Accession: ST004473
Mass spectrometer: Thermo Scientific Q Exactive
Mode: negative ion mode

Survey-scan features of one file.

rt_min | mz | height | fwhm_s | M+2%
10.30 | 134.895 | 1.3e6 | 14 | -
10.30 | 284.145 | 7.1e5 | 9 | -
10.40 | 194.906 | 1.3e6 | 24 | -
10.42 | 400.112 | 1.2e6 | 11 | 9
10.42 | 179.989 | 1.1e6 | 6 | -
10.42 | 115.077 | 4.5e5 | 211 | -
10.44 | 262.070 | 1.6e6 | 17 | -
10.47 | 180.067 | 1.1e8 | 11 | 1
10.47 | 383.123 | 3.8e6 | 11 | 1
10.47 | 119.050 | 1.9e6 | 11 | -
10.47 | 163.040 | 1.9e6 | 11 | -
10.47 | 93.035 | 1.2e6 | 11 | -
10.47 | 265.044 | 9.1e5 | 14 | -
10.47 | 361.141 | 8.6e5 | 10 | -
10.47 | 124.007 | 5.1e5 | 7 | -
10.49 | 202.049 | 1.6e6 | 25 | -
10.51 | 179.990 | 1.1e6 | 10 | -
10.51 | 73.029 | 4.4e5 | 65 | -
10.56 | 405.105 | 4.6e5 | 18 | -
10.70 | 357.110 | 2.4e6 | 14 | 1
10.77 | 116.112 | 1.6e6 | 7 | -
10.77 | 138.020 | 4.5e5 | 265 | -
10.77 | 76.970 | 4.4e5 | 75 | -
10.82 | 156.064 | 4.4e5 | 18 | -
10.84 | 116.072 | 2.9e8 | 15 | -
10.84 | 117.075 | 1.7e7 | 15 | -
10.84 | 198.075 | 1.3e6 | 17 | -
10.84 | 179.038 | 4.5e5 | 75 | -
10.87 | 123.902 | 4.8e5 | 21 | -
10.94 | 116.032 | 3.7e6 | 17 | -
11.01 | 94.981 | 4.2e6 | 75 | -
11.05 | 83.025 | 5.4e5 | 45 | -
11.05 | 172.958 | 4.7e5 | 71 | -
11.20 | 116.032 | 5.3e5 | 4 | -
11.36 | 285.002 | 8.2e5 | 13 | -
11.46 | 143.024 | 7.3e5 | 10 | -
11.48 | 248.072 | 7.9e6 | 38 | -
11.48 | 247.069 | 6.2e5 | 38 | -
11.50 | 302.155 | 5.2e5 | 24 | -
11.53 | 184.995 | 1.4e6 | 7 | -
11.53 | 91.031 | 1.3e6 | 10 | -
11.53 | 75.009 | 6.8e5 | 7 | -
11.57 | 366.150 | 9.4e5 | 24 | -
11.57 | 104.035 | 7.6e5 | 7 | -
11.57 | 73.029 | 5.6e5 | 13 | -
11.57 | 222.047 | 4.6e5 | 28 | -
11.60 | 223.050 | 6.1e6 | 28 | -
11.60 | 143.024 | 7.7e5 | 24 | -
11.60 | 134.047 | 4.6e5 | 19 | -
11.62 | 221.053 | 1.9e7 | 28 | -
11.62 | 185.156 | 2.3e6 | 24 | -
11.62 | 91.031 | 1.9e6 | 13 | -
11.62 | 73.020 | 1.3e6 | 22 | -
11.62 | 245.219 | 8.0e5 | 21 | -
11.62 | 92.062 | 7.9e5 | 22 | -
11.62 | 74.044 | 6.2e5 | 22 | -
11.64 | 371.160 | 3.3e7 | 19 | 2
11.64 | 244.094 | 6.3e6 | 22 | -
11.64 | 370.157 | 5.2e6 | 18 | -
11.64 | 565.229 | 2.5e6 | 31 | -
11.64 | 166.062 | 1.9e6 | 21 | -
11.64 | 231.082 | 1.7e6 | 21 | -
11.64 | 220.050 | 1.5e6 | 28 | -
11.64 | 431.181 | 1.1e6 | 17 | -
11.64 | 104.035 | 9.2e5 | 10 | -
11.64 | 179.056 | 8.3e5 | 22 | -
11.67 | 185.076 | 2.0e8 | 22 | 1
11.67 | 245.097 | 8.3e7 | 22 | 2
11.67 | 92.034 | 4.8e7 | 22 | -
11.67 | 74.024 | 3.3e7 | 22 | -
11.67 | 379.146 | 3.1e7 | 29 | -
11.67 | 118.041 | 3.0e7 | 22 | -
11.67 | 167.066 | 2.2e7 | 22 | 1
11.67 | 123.048 | 2.1e7 | 22 | -
11.67 | 184.073 | 1.6e7 | 22 | -
11.67 | 105.038 | 1.6e7 | 22 | -
11.67 | 149.055 | 1.4e7 | 22 | -
11.67 | 136.052 | 5.4e6 | 22 | -
11.67 | 154.062 | 4.2e6 | 22 | -
11.67 | 89.043 | 3.7e6 | 22 | -
11.67 | 90.019 | 3.7e6 | 22 | -
11.67 | 100.031 | 2.2e6 | 22 | -
11.67 | 75.000 | 2.1e6 | 22 | -
11.67 | 117.038 | 2.0e6 | 22 | -
11.67 | 122.045 | 1.1e6 | 21 | -
11.67 | 183.070 | 1.1e6 | 21 | -
11.67 | 148.052 | 1.1e6 | 21 | -
11.67 | 377.146 | 1.1e6 | 28 | -
11.67 | 87.027 | 9.5e5 | 21 | -
11.67 | 327.101 | 8.9e5 | 26 | -
11.67 | 267.079 | 6.0e5 | 31 | -
11.67 | 103.022 | 5.9e5 | 10 | -
11.69 | 131.045 | 1.1e6 | 22 | -
11.69 | 76.039 | 5.2e5 | 18 | -
11.71 | 74.003 | 5.5e5 | 21 | -
11.74 | 378.149 | 7.4e6 | 26 | -
11.74 | 378.143 | 4.7e6 | 29 | -
11.74 | 117.019 | 1.9e6 | 14 | -
11.74 | 184.997 | 1.9e6 | 6 | -
11.74 | 381.150 | 7.1e5 | 26 | -
11.74 | 244.976 | 6.6e5 | 10 | -
11.74 | 245.221 | 5.9e5 | 17 | -
11.74 | 92.063 | 5.1e5 | 7 | -
11.74 | 74.044 | 4.5e5 | 18 | -
11.76 | 92.007 | 6.3e5 | 7 | -
11.78 | 73.029 | 6.4e5 | 108 | -
11.78 | 117.075 | 5.2e5 | 62 | -
11.90 | 285.002 | 7.9e5 | 16 | 3
12.09 | 359.125 | 5.5e5 | 16 | -
12.11 | 103.004 | 3.4e6 | 20 | 2
12.21 | 286.124 | 7.0e5 | 13 | -
12.73 | 172.958 | 4.9e5 | 68 | -
12.87 | 164.039 | 1.8e6 | 16 | 5
12.92 | 304.135 | 9.2e5 | 16 | -
12.92 | 200.054 | 7.6e5 | 19 | -
12.92 | 146.966 | 7.2e5 | 22 | -
12.94 | 118.051 | 3.9e7 | 19 | 1
12.94 | 119.054 | 1.8e6 | 19 | -
12.94 | 259.091 | 1.3e6 | 16 | -
12.94 | 72.009 | 8.7e5 | 19 | -
12.94 | 203.029 | 5.2e5 | 17 | -
12.97 | 146.046 | 1.7e6 | 10 | -
13.01 | 118.010 | 6.1e5 | 16 | -
13.04 | 440.133 | 2.1e6 | 7 | 2
13.04 | 219.563 | 2.0e6 | 7 | -
13.06 | 236.953 | 4.7e5 | 19 | -
13.08 | 194.906 | 6.7e6 | 8 | -
13.08 | 195.906 | 1.1e6 | 4 | -
13.08 | 115.921 | 7.6e5 | 14 | -
13.08 | 272.883 | 5.0e5 | 7 | -
13.13 | 96.960 | 1.9e8 | 7 | 5
13.13 | 194.927 | 3.1e7 | 7 | 9
13.13 | 97.959 | 1.5e6 | 7 | -
13.13 | 179.883 | 1.3e6 | 7 | -
13.13 | 118.942 | 9.1e5 | 11 | -
13.13 | 178.963 | 5.2e5 | 8 | -
13.13 | 195.927 | 4.8e5 | 7 | -
13.15 | 259.839 | 4.6e6 | 7 | -
13.15 | 134.895 | 2.3e6 | 16 | -
13.15 | 216.909 | 2.1e6 | 11 | -
13.15 | 136.892 | 7.7e5 | 16 | -
13.15 | 260.840 | 4.8e5 | 6 | -
13.18 | 174.937 | 2.1e6 | 10 | -
13.18 | 196.885 | 1.9e6 | 10 | -
13.18 | 217.003 | 9.8e5 | 149 | -
13.20 | 252.915 | 1.1e6 | 6 | -
13.25 | 194.906 | 1.3e7 | 10 | -
13.25 | 195.906 | 2.0e6 | 10 | -
13.25 | 115.921 | 1.7e6 | 10 | -
13.25 | 145.062 | 1.5e6 | 10 | 1
13.25 | 272.883 | 1.5e6 | 9 | -
13.25 | 236.953 | 8.9e5 | 11 | -
13.25 | 133.014 | 8.5e5 | 34 | -
13.25 | 99.926 | 7.0e5 | 26 | -
13.25 | 192.911 | 6.3e5 | 9 | -
13.27 | 74.024 | 7.6e6 | 16 | -
13.27 | 248.072 | 5.5e5 | 16 | -
13.39 | 104.035 | 1.5e7 | 14 | 1
13.44 | 231.060 | 6.4e5 | 13 | -
13.47 | 201.026 | 5.8e5 | 79 | 14
13.47 | 115.040 | 4.7e5 | 214 | -
13.51 | 174.992 | 4.4e5 | 120 | -
13.61 | 116.929 | 8.1e6 | 14 | -
13.61 | 117.929 | 9.3e5 | 14 | -
13.78 | 239.017 | 6.2e6 | 20 | 9
13.78 | 260.999 | 9.3e5 | 22 | 7
13.82 | 179.056 | 4.8e6 | 9 | 1
13.82 | 239.077 | 3.2e6 | 9 | 1
13.82 | 242.052 | 5.0e5 | 9 | -
13.92 | 413.171 | 1.2e6 | 10 | 2
13.94 | 353.150 | 2.1e6 | 12 | -
13.94 | 416.145 | 1.5e6 | 10 | -
14.90 | 154.947 | 8.2e5 | 122 | -
15.00 | 244.113 | 1.5e6 | 5 | -
15.00 | 164.072 | 1.3e6 | 5 | -
15.00 | 185.076 | 1.3e6 | 5 | -
15.00 | 112.052 | 1.0e6 | 299 | -
15.03 | 172.958 | 1.5e6 | 120 | -
15.07 | 76.970 | 5.0e5 | 168 | -
15.54 | 105.989 | 1.2e6 | 97 | -
15.67 | 146.966 | 9.7e5 | 38 | -
15.85 | 235.954 | 9.3e5 | 60 | -
16.00 | 191.020 | 1.2e6 | 51 | -
16.10 | 96.960 | 6.5e5 | 3 | -
16.21 | 96.960 | 8.4e5 | 8 | -
16.24 | 78.959 | 4.7e6 | 60 | -
16.33 | 196.895 | 1.2e6 | 33 | -
16.35 | 96.970 | 1.6e7 | 60 | -
16.39 | 96.960 | 9.8e5 | 5 | -
16.39 | 254.914 | 5.7e5 | 35 | -
16.49 | 96.960 | 1.0e6 | 5 | -
16.57 | 96.960 | 9.7e5 | 7 | -
16.59 | 174.947 | 1.2e6 | 41 | -
16.63 | 272.883 | 7.7e5 | 31 | -
16.65 | 96.960 | 8.3e5 | 4 | -
16.73 | 76.970 | 4.6e5 | 13 | -
16.83 | 94.981 | 7.1e6 | 203 | -
16.86 | 194.947 | 1.6e6 | 14 | 7
16.86 | 158.970 | 1.2e6 | 12 | 7
16.86 | 236.861 | 6.0e5 | 7 | -
16.87 | 114.980 | 1.1e6 | 11 | -
16.87 | 157.053 | 6.1e5 | 4 | -
16.89 | 192.958 | 5.8e5 | 11 | -
16.89 | 137.996 | 5.0e5 | 12 | -
16.90 | 254.968 | 6.9e5 | 9 | -
16.91 | 156.991 | 4.6e7 | 14 | 7
16.91 | 141.070 | 7.7e5 | 2 | -
16.91 | 142.975 | 6.2e5 | 13 | -
16.92 | 236.919 | 8.7e5 | 6 | 16
16.92 | 140.963 | 8.6e5 | 4 | -
16.92 | 141.070 | 7.7e5 | 2 | -
16.92 | 220.887 | 7.4e5 | 6 | -
16.93 | 278.929 | 1.4e6 | 6 | -
16.94 | 302.891 | 6.0e5 | 6 | -
16.94 | 157.054 | 4.8e5 | 6 | -
16.95 | 141.069 | 7.1e5 | 2 | -
16.96 | 196.983 | 1.7e6 | 9 | -
16.96 | 204.913 | 7.3e5 | 6 | -
16.96 | 156.928 | 5.3e5 | 3 | -
16.96 | 294.961 | 4.9e5 | 7 | -
16.97 | 220.945 | 2.3e6 | 7 | -
16.97 | 176.984 | 1.9e6 | 15 | -
16.97 | 286.917 | 1.2e6 | 6 | -
16.97 | 360.933 | 7.1e5 | 6 | -
16.97 | 298.932 | 6.6e5 | 9 | -
16.97 | 178.934 | 5.8e5 | 7 | -
16.97 | 318.922 | 5.4e5 | 6 | -
16.97 | 244.906 | 5.2e5 | 5 | -
16.97 | 376.964 | 5.1e5 | 7 | -
16.98 | 262.955 | 4.6e6 | 9 | 7
16.98 | 126.905 | 5.7e5 | 15 | -
16.98 | 106.041 | 5.4e5 | 3 | -
16.99 | 140.964 | 2.9e6 | 5 | -
17.00 | 162.960 | 1.2e6 | 9 | -
17.00 | 188.939 | 5.3e5 | 8 | -
17.00 | 238.994 | 3.7e6 | 13 | 7
17.00 | 278.987 | 2.6e6 | 10 | -
17.00 | 302.948 | 1.6e6 | 7 | -
17.00 | 368.920 | 8.7e5 | 8 | -
17.00 | 100.986 | 5.6e5 | 10 | -
17.00 | 228.932 | 5.4e5 | 6 | -
17.00 | 258.987 | 4.9e5 | 14 | -
17.00 | 442.935 | 4.4e5 | 8 | -
17.00 | 326.909 | 4.4e5 | 7 | -
17.01 | 344.958 | 2.8e6 | 10 | 6
17.01 | 270.943 | 1.5e6 | 10 | -
17.01 | 384.951 | 1.2e6 | 8 | -
17.01 | 127.997 | 9.0e5 | 5 | -
17.01 | 310.935 | 8.3e5 | 9 | -
17.01 | 450.923 | 7.0e5 | 8 | -
17.02 | 204.971 | 4.9e6 | 12 | 2
17.02 | 144.975 | 4.7e5 | 8 | -
17.03 | 154.062 | 2.4e6 | 25 | -
17.03 | 426.961 | 1.9e6 | 12 | -
17.04 | 146.966 | 1.1e6 | 5 | -
17.05 | 172.958 | 1.2e6 | 7 | -
17.05 | 154.947 | 6.8e5 | 8 | -
17.06 | 286.974 | 4.4e6 | 16 | -
17.06 | 320.997 | 3.6e6 | 21 | -
17.06 | 360.990 | 2.6e6 | 16 | -
17.06 | 352.946 | 1.9e6 | 11 | -
17.06 | 442.993 | 1.6e6 | 16 | -
17.06 | 466.954 | 7.8e5 | 11 | -
17.06 | 532.925 | 5.1e5 | 9 | -
17.06 | 392.938 | 5.0e5 | 10 | -
17.06 | 614.929 | 5.0e5 | 9 | -
17.06 | 474.941 | 4.7e5 | 11 | -
17.07 | 508.964 | 1.5e6 | 15 | -
17.07 | 127.997 | 1.4e6 | 5 | -
17.08 | 590.968 | 1.2e6 | 21 | -
17.08 | 548.957 | 6.4e5 | 13 | -
17.09 | 141.070 | 6.0e6 | 8 | -
17.09 | 434.949 | 1.5e6 | 17 | -
17.12 | 622.916 | 5.3e5 | 11 | -
17.14 | 127.997 | 1.4e6 | 2 | -
17.14 | 524.996 | 6.8e5 | 17 | -
17.14 | 556.944 | 5.1e5 | 19 | -
17.14 | 630.961 | 4.5e5 | 12 | -
17.15 | 181.009 | 2.6e7 | 39 | -
17.15 | 142.996 | 2.5e6 | 36 | -
17.15 | 672.971 | 8.9e5 | 17 | -
17.15 | 712.964 | 4.4e5 | 11 | -
17.15 | 704.920 | 4.4e5 | 17 | -
17.15 | 143.991 | 1.8e6 | 24 | -
17.15 | 122.022 | 8.7e5 | 37 | -
17.17 | 140.964 | 8.3e6 | 8 | -
17.19 | 141.070 | 9.2e6 | 4 | -
17.20 | 119.017 | 5.4e6 | 26 | -
17.20 | 557.954 | 6.5e5 | 15 | -
17.20 | 754.974 | 5.6e5 | 27 | -
17.20 | 83.025 | 4.4e5 | 3 | -
17.21 | 179.038 | 3.3e6 | 25 | -
17.22 | 532.983 | 3.8e6 | 29 | -
17.22 | 598.955 | 2.5e6 | 28 | -
17.22 | 403.000 | 2.4e6 | 32 | -
17.22 | 576.973 | 7.6e5 | 28 | -
17.22 | 720.951 | 6.8e5 | 25 | -
17.22 | 494.970 | 5.4e5 | 21 | -
17.23 | 264.016 | 1.6e6 | 30 | -
17.24 | 141.070 | 9.4e6 | 3 | -
17.24 | 463.970 | 6.8e5 | 15 | -
17.25 | 127.997 | 2.1e6 | 21 | -
17.27 | 649.010 | 8.6e5 | 22 | -
17.27 | 116.972 | 5.8e5 | 34 | -
17.28 | 485.003 | 1.8e6 | 29 | -
17.28 | 567.006 | 1.1e6 | 26 | -
17.28 | 494.995 | 4.7e5 | 18 | -
17.28 | 618.951 | 4.6e5 | 7 | -
17.28 | 640.458 | 4.5e5 | 16 | -
17.30 | 141.036 | 7.1e5 | 7 | -
17.30 | 331.000 | 5.9e5 | 28 | -
17.30 | 141.034 | 5.5e5 | 3 | -
17.30 | 141.000 | 5.4e5 | 6 | -
17.30 | 786.923 | 4.5e5 | 12 | -
17.30 | 305.191 | 9.3e5 | 20 | -
17.30 | 140.997 | 7.4e5 | 8 | -
17.30 | 554.490 | 5.7e5 | 18 | -
17.30 | 140.992 | 4.5e5 | 16 | -
17.31 | 545.972 | 2.3e6 | 21 | -
17.31 | 524.967 | 8.2e5 | 22 | -
17.31 | 546.474 | 6.1e5 | 20 | -
17.32 | 141.036 | 7.4e5 | 13 | -
17.33 | 681.963 | 5.3e5 | 24 | -
17.33 | 886.466 | 4.9e5 | 5 | -
17.34 | 731.013 | 4.9e5 | 19 | -
17.34 | 141.967 | 4.4e5 | 21 | -
17.35 | 505.473 | 5.0e5 | 8 | -
17.35 | 142.074 | 5.0e5 | 21 | -
17.37 | 550.949 | 5.8e5 | 22 | -
17.37 | 141.966 | 5.1e5 | 24 | -
17.38 | 141.070 | 1.1e7 | 4 | -
17.38 | 926.966 | 1.5e6 | 15 | -
17.38 | 780.503 | 5.7e5 | 10 | -
17.39 | 345.016 | 3.8e7 | 27 | -
17.39 | 586.974 | 2.9e6 | 18 | -
17.39 | 844.964 | 2.1e6 | 17 | -
17.39 | 750.981 | 2.0e6 | 12 | -
17.39 | 291.008 | 1.9e6 | 22 | -
17.39 | 411.991 | 1.6e6 | 27 | -
17.39 | 387.271 | 1.1e6 | 12 | -
17.39 | 698.500 | 9.5e5 | 10 | -
17.39 | 639.957 | 9.2e5 | 21 | -
17.39 | 688.974 | 8.9e5 | 16 | -
17.39 | 537.017 | 7.2e5 | 15 | -
17.39 | 821.504 | 7.2e5 | 7 | -
17.39 | 607.472 | 6.0e5 | 14 | -
17.39 | 429.023 | 5.0e5 | 20 | -
17.39 | 763.463 | 4.9e5 | 7 | -
17.39 | 856.945 | 4.7e5 | 12 | -
17.40 | 387.026 | 1.4e8 | 17 | -
17.40 | 306.027 | 1.5e7 | 19 | -
17.40 | 509.022 | 1.1e7 | 20 | -
17.40 | 470.033 | 8.6e6 | 15 | -
17.40 | 552.036 | 5.8e6 | 13 | -
17.40 | 627.976 | 3.3e6 | 16 | -
17.40 | 740.004 | 2.0e6 | 14 | -
17.40 | 223.125 | 1.5e6 | 4 | -
17.40 | 658.976 | 1.5e6 | 25 | -
17.40 | 645.016 | 1.3e6 | 9 | -
17.40 | 727.020 | 1.3e6 | 7 | -
17.40 | 628.477 | 1.2e6 | 16 | -
17.40 | 686.018 | 1.1e6 | 8 | -
17.40 | 388.022 | 7.4e5 | 21 | -
17.40 | 635.041 | 7.1e5 | 12 | -
17.40 | 659.001 | 6.9e5 | 12 | -
17.40 | 595.492 | 6.7e5 | 10 | -
17.40 | 576.998 | 6.1e5 | 19 | -
17.40 | 880.048 | 5.8e5 | 9 | -
17.40 | 768.522 | 5.5e5 | 8 | -
17.40 | 967.968 | 5.3e5 | 8 | -
17.40 | 468.946 | 4.9e5 | 29 | -
17.40 | 717.966 | 4.7e5 | 4 | -
17.40 | 554.015 | 4.4e5 | 19 | -
17.41 | 143.023 | 6.8e5 | 26 | -
17.41 | 636.494 | 4.6e5 | 9 | -
17.42 | 533.992 | 2.3e6 | 12 | -
17.42 | 209.004 | 1.4e6 | 28 | -
17.42 | 387.266 | 1.0e6 | 15 | -
17.42 | 804.464 | 6.5e5 | 4 | -
17.42 | 469.352 | 5.6e5 | 8 | -
17.42 | 471.009 | 5.2e5 | 20 | -
17.42 | 944.007 | 5.1e5 | 8 | -
17.42 | 689.476 | 4.6e5 | 6 | -
17.43 | 305.023 | 1.8e8 | 19 | -
17.43 | 388.030 | 1.5e7 | 16 | -
17.43 | 346.019 | 3.2e6 | 26 | -
17.43 | 696.990 | 2.9e6 | 20 | -
17.43 | 553.012 | 2.6e6 | 19 | -
17.43 | 307.027 | 2.6e6 | 19 | -
17.43 | 471.034 | 1.9e6 | 14 | -
17.43 | 985.008 | 1.9e6 | 10 | 8
17.43 | 791.982 | 1.6e6 | 13 | -
17.43 | 510.025 | 1.4e6 | 20 | -
17.43 | 635.015 | 1.2e6 | 19 | -
17.43 | 386.782 | 1.2e6 | 13 | -
17.43 | 565.969 | 1.1e6 | 20 | -
17.43 | 721.960 | 1.1e6 | 19 | -
17.43 | 647.972 | 1.1e6 | 17 | -
17.43 | 873.985 | 9.7e5 | 12 | -
17.43 | 862.004 | 9.0e5 | 10 | -
